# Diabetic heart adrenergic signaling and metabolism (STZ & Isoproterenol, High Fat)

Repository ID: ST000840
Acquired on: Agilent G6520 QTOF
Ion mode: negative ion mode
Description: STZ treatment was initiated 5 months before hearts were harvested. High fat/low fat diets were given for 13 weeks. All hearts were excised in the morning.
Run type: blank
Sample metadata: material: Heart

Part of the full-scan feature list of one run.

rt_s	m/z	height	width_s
35	194.900	1.4e3	16
43	258.908	1.8e3	82
49	752.551	1.5e3	65
50	810.502	1.4e3	38
62	850.604	1.4e3	88
74	247.035	1.5e3	27
78	194.897	1.4e3	43
90	700.537	3.3e3	53
91	845.641	3.9e3	51
93	821.597	2.6e3	54
93	822.582	2.1e3	19
94	701.532	1.8e3	40
95	445.170	2.3e3	7
97	246.886	2.4e3	13
97	204.902	2.1e3	13
97	138.933	1.9e3	13
97	1058.517	1.9e3	8
97	228.921	1.6e3	13
97	233.033	1.5e3	11
98	188.929	5.7e3	11
98	180.917	1.9e3	10
98	388.117	1.6e3	13
99	247.031	3.6e3	12
99	345.075	3.2e3	10
100	249.024	1.7e3	12
100	198.883	1.4e3	11
100	347.076	1.4e3	12
101	274.040	2.2e3	11
102	325.010	2.5e3	14
102	232.914	2.1e3	12
103	141.008	4.6e3	14
103	965.966	1.8e3	16
105	197.797	1.6e3	11
105	487.254	1.4e3	9
107	421.204	1.5e3	8
108	470.221	1.6e3	20
108	477.193	1.4e3	8
109	453.183	3.9e3	17
109	517.227	3.7e3	12
109	497.208	1.4e3	10
109	863.534	1.4e3	20
110	455.200	5.7e3	23
110	517.222	3.7e3	20
110	447.192	2.7e3	7
110	507.195	2.5e3	13
110	636.310	1.8e3	18
111	492.224	3.0e3	18
111	515.207	2.7e3	22
111	612.269	2.2e3	17
111	519.260	2.2e3	6
111	538.322	1.9e3	6
111	471.219	1.7e3	20
111	968.559	1.4e3	18
112	606.320	4.6e3	21
112	469.205	4.0e3	17
112	954.548	3.4e3	19
112	626.322	3.3e3	22
112	462.252	2.5e3	17
112	953.537	2.5e3	19
112	527.291	1.9e3	18
112	479.196	1.9e3	15
112	946.579	1.6e3	15
112	1097.622	1.6e3	21
113	568.337	4.7e3	20
113	520.317	3.8e3	21
113	483.219	3.3e3	18
113	438.253	3.1e3	19
113	926.519	2.6e3	19
113	423.233	2.5e3	21
113	419.238	2.3e3	18
113	381.187	2.0e3	9
113	966.547	1.7e3	19
113	950.517	1.6e3	19
113	497.212	1.6e3	9
113	978.547	1.5e3	16
113	1028.597	1.5e3	24
113	1099.631	1.4e3	18
114	242.164	5.8e3	15
114	505.285	5.8e3	15
114	590.285	5.7e3	18
114	463.263	3.4e3	18
114	942.550	3.3e3	19
114	458.219	3.3e3	21
114	628.315	2.9e3	22
114	576.298	2.8e3	20
114	614.278	2.7e3	16
114	415.286	2.6e3	18
114	478.276	2.3e3	21
114	474.207	2.2e3	22
114	976.532	1.9e3	19
114	571.321	1.9e3	16
114	543.291	1.9e3	14
114	1071.606	1.4e3	21
115	479.280	5.6e3	21
115	180.009	5.3e3	20
115	460.238	5.2e3	21
115	918.552	5.1e3	19
115	542.301	4.8e3	21
115	157.114	4.2e3	13
115	932.564	4.1e3	16
115	1073.620	3.6e3	19
115	124.994	2.6e3	20
115	503.270	2.5e3	20
115	902.519	1.5e3	18
115	616.289	1.5e3	16
115	564.309	1.4e3	12
115	980.558	1.4e3	7
116	461.248	5.6e3	23
116	495.205	2.8e3	11
116	944.563	2.5e3	18
116	447.186	2.5e3	6
116	1077.642	2.3e3	18
116	566.330	2.2e3	20
116	452.258	1.9e3	25
116	496.282	1.7e3	14
116	538.315	1.7e3	12
116	509.185	1.5e3	24
116	630.322	1.4e3	20
117	508.319	5.7e3	21
117	550.294	5.4e3	21
117	605.315	4.7e3	23
117	522.332	2.7e3	19
117	607.333	1.7e3	10
117	484.232	1.7e3	23
117	496.273	1.6e3	11
118	952.534	4.1e3	19
118	1026.600	3.8e3	21
118	1053.621	2.8e3	21
118	553.309	2.7e3	18
118	421.215	2.3e3	17
118	600.304	2.2e3	22
118	488.257	1.9e3	16
118	586.335	1.7e3	14
119	473.200	5.8e3	21
119	570.321	4.7e3	19
119	526.292	4.7e3	21
119	574.290	2.5e3	22
119	1052.611	2.3e3	21
120	529.277	3.4e3	26
120	502.255	2.7e3	18
120	329.160	2.5e3	21
120	381.189	2.1e3	10
120	485.239	1.6e3	15
120	487.191	1.4e3	8
121	313.105	5.5e3	16
121	235.158	4.5e3	16
121	407.204	4.2e3	23
121	411.224	4.1e3	21
121	150.047	3.2e3	18
121	727.968	3.2e3	19
121	207.066	2.2e3	22
121	561.306	1.8e3	23
122	1051.610	4.0e3	21
122	421.210	2.5e3	7
122	551.302	2.2e3	8
122	492.256	2.0e3	7
123	220.136	2.7e3	16
123	581.936	1.9e3	18
123	219.164	1.8e3	17
124	283.251	4.4e3	18
124	462.255	2.1e3	4
124	265.094	1.5e3	14
125	591.290	2.1e3	21
125	185.034	1.6e3	14
126	996.980	4.4e3	19
126	179.047	2.4e3	12
127	144.037	2.0e3	25
127	146.017	1.4e3	22
128	871.659	5.9e3	24
128	297.034	5.7e3	11
128	314.066	4.8e3	8
128	91.016	4.1e3	9
128	401.311	3.4e3	6
128	233.143	3.2e3	8
128	225.015	3.0e3	12
128	227.186	1.6e3	14
129	588.242	6.0e3	20
129	700.539	4.9e3	15
129	315.063	2.9e3	12
129	108.989	2.1e3	23
129	612.240	2.0e3	9
130	797.621	3.8e3	13
130	256.047	3.0e3	14
130	421.127	2.8e3	35
130	728.533	1.6e3	6
130	423.126	1.4e3	29
131	879.558	3.8e3	12
131	602.498	2.2e3	9
132	820.534	5.6e3	13
132	1075.154	4.2e3	11
132	905.571	3.4e3	10
132	587.298	3.3e3	12
132	224.018	3.0e3	10
132	798.601	2.0e3	10
132	298.035	1.5e3	12
133	1077.153	5.7e3	11
133	771.609	4.4e3	13
134	1076.154	4.7e3	11
134	278.162	2.8e3	8
134	601.438	2.6e3	9
